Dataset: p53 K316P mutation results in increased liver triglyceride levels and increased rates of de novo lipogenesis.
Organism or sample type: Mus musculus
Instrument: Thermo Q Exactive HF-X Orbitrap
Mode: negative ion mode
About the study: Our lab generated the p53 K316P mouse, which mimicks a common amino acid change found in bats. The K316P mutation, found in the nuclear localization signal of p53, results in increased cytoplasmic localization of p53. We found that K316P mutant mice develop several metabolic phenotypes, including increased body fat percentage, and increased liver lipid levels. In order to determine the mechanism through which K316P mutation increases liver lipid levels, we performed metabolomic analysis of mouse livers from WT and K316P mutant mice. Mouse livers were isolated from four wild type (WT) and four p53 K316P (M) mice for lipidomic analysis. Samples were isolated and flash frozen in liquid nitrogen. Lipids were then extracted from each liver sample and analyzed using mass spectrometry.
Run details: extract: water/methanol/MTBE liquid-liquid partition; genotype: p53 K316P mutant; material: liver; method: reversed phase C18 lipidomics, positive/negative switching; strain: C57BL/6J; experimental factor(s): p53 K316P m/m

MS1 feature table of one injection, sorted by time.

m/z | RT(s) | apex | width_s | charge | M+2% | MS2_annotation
514.2851 | 68 | 6.8e6 | 7 | 1 | - |
248.9606 | 68 | 6.1e6 | 6 | - | - |
265.1482 | 90 | 2.3e6 | 16 | 1 | 5 |
311.1689 | 123 | 1.7e6 | 29 | 1 | 6 |
612.3314 | 139 | 2.5e6 | 19 | 1 | 8 |
552.3102 | 139 | 1.4e6 | 17 | 1 | 5 |
325.1845 | 144 | 1.2e6 | 43 | - | - |
524.2787 | 146 | 1.6e6 | 18 | 1 | - | LPE 22:6, C27H44NO7P [M-H]-
588.3315 | 149 | 6.0e6 | 17 | 1 | 6 | LPC 20:4, C28H50NO7P [M+HCOO]-
528.3100 | 149 | 3.5e6 | 17 | 1 | 6 | C27H47NO7P-
564.3314 | 156 | 7.7e6 | 17 | 1 | 7 | LPC 18:2, C26H50NO7P [M+HCOO]-
504.3102 | 156 | 5.2e6 | 19 | 1 | 5 | C25H47NO7P-
500.2788 | 157 | 1.8e6 | 19 | 1 | 8 |
566.3473 | 202 | 3.5e6 | 24 | 1 | - | LPC 18:1, C26H52NO7P [M+HCOO]-
480.3102 | 206 | 3.1e7 | 18 | 1 | 4 |
540.3316 | 206 | 3.0e7 | 18 | 1 | 6 |
1035.6651 | 206 | 1.5e6 | 9 | 1 | - |
255.2331 | 207 | 1.8e6 | 18 | 1 | - |
681.2976 | 211 | 2.2e6 | 21 | 1 | 10 |
506.3257 | 214 | 2.8e6 | 21 | 1 | 5 |
573.3913 | 214 | 2.1e6 | 19 | 1 | 7 |
513.3699 | 214 | 1.7e6 | 17 | 1 | - |
452.2789 | 218 | 5.0e6 | 16 | 1 | 4 | LPE 16:0, C21H44NO7P [M-H]-
485.3383 | 224 | 4.1e6 | 18 | 1 | 5 |
478.2943 | 227 | 3.0e6 | 17 | 1 | - | LPE 18:1, C23H46NO7P [M-H]-
599.3211 | 244 | 1.4e6 | 20 | 1 | 10 | LPI 18:0, C27H53O12P [M-H]-
303.2332 | 284 | 2.8e6 | 11 | 1 | - |
568.3628 | 286 | 3.1e7 | 16 | 1 | 6 |
508.3413 | 286 | 2.8e7 | 14 | 1 | 5 | C25H51NO7P-
1091.7258 | 286 | 1.8e6 | 9 | 1 | 21 |
283.2645 | 286 | 1.6e6 | 16 | 1 | - |
265.1482 | 287 | 1.3e7 | 17 | 1 | 5 |
293.1796 | 287 | 5.4e6 | 17 | 1 | - |
325.1846 | 287 | 4.1e6 | 16 | 1 | - |
311.1691 | 287 | 3.5e6 | 17 | 1 | 6 |
339.2002 | 287 | 3.1e6 | 16 | 1 | - |
309.1745 | 287 | 2.9e6 | 17 | - | - |
353.2008 | 287 | 2.0e6 | 17 | - | - |
321.2109 | 287 | 1.3e6 | 17 | - | - |
480.3103 | 298 | 8.6e6 | 17 | 1 | 4 |
